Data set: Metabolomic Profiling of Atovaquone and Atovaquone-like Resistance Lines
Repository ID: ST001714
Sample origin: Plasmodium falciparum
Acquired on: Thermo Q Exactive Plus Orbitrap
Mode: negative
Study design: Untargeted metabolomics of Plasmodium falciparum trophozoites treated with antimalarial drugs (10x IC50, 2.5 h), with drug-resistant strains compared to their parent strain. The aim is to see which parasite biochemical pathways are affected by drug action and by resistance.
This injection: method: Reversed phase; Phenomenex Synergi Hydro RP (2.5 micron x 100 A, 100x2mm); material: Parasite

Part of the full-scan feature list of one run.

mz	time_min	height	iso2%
282.207	19.06	6.6e6	1
342.229	19.06	3.6e6	1
383.255	19.06	6.8e5	-
353.281	19.06	3.4e5	-
254.176	19.08	3.7e5	-
283.104	19.09	1.1e6	7
295.203	19.09	6.4e5	-
331.180	19.09	3.8e5	-
286.202	19.09	3.6e5	-
391.978	19.10	8.0e5	36
444.053	19.10	3.5e5	-
416.022	19.11	1.3e7	5
402.006	19.11	1.0e6	4
309.218	19.14	4.5e5	-
311.975	19.14	3.9e5	-
343.260	19.15	2.6e6	-
369.240	19.15	2.2e6	-
256.192	19.15	8.3e5	-
396.323	19.15	5.4e5	-
319.216	19.15	3.3e5	-
296.187	19.16	3.5e6	1
293.176	19.16	1.8e6	-
688.950	19.16	3.4e5	-
312.291	19.18	2.6e6	2
374.308	19.18	3.5e5	-
348.266	19.19	2.4e6	2
384.243	19.19	6.3e5	30
697.539	19.19	3.5e5	-
342.301	19.22	1.0e6	-
353.245	19.22	2.1e6	-
269.187	19.22	6.1e5	-
318.184	19.23	8.8e5	31
316.249	19.24	3.7e5	-
326.234	19.25	1.1e6	-
383.255	19.25	9.6e5	-
266.212	19.25	4.5e5	-
280.192	19.26	1.9e6	-
276.160	19.26	8.9e5	-
341.245	19.28	8.1e5	-
413.302	19.28	7.8e5	-
265.228	19.30	2.2e6	-
264.197	19.31	1.8e6	-
380.244	19.31	3.6e5	-
366.301	19.32	1.4e6	-
360.239	19.32	5.6e5	-
336.195	19.32	5.0e5	29
494.970	19.32	4.0e5	-
609.521	19.34	4.4e5	-
326.306	19.35	1.8e7	2
388.324	19.35	2.2e6	4
408.310	19.35	6.3e5	-
653.620	19.35	5.2e5	12
387.328	19.35	4.8e5	-
432.331	19.35	4.4e5	-
331.216	19.36	4.4e5	32
362.234	19.36	4.0e5	-
357.276	19.36	3.4e5	-
295.239	19.37	2.2e6	-
256.192	19.38	9.4e5	-
300.218	19.38	8.7e5	-
650.475	19.38	3.7e5	-
395.291	19.40	1.5e6	3
735.528	19.40	1.1e6	9
367.260	19.41	2.8e7	3
473.285	19.41	1.0e6	-
449.263	19.41	6.0e5	-
335.270	19.41	5.0e5	-
472.288	19.41	4.7e5	-
304.192	19.41	3.9e5	-
703.538	19.41	3.8e5	-
324.218	19.41	3.5e5	-
677.486	19.43	2.8e6	9
453.370	19.44	5.0e5	-
309.218	19.45	2.1e6	-
369.239	19.45	1.9e6	14
268.192	19.46	7.3e5	-
394.260	19.46	3.7e5	-
345.195	19.46	1.4e6	32
349.250	19.46	6.2e5	-
447.134	19.49	1.0e6	-
316.249	19.49	5.6e5	-
435.287	19.49	3.5e5	-
280.192	19.50	2.2e6	-
275.187	19.50	1.6e6	-
299.234	19.50	1.1e6	-
457.401	19.50	3.2e5	-
334.239	19.53	4.7e5	-
323.271	19.53	3.4e5	-
354.229	19.54	1.9e6	2
282.207	19.54	1.9e6	-
337.286	19.54	1.5e6	-
330.229	19.54	5.2e5	-
330.184	19.54	3.7e5	34
329.245	19.55	8.8e5	-
380.244	19.58	3.7e5	-
270.207	19.59	7.9e5	-
252.161	19.59	5.0e5	-
318.184	19.59	4.7e5	-
326.307	19.60	8.8e6	2
388.324	19.60	1.2e6	6
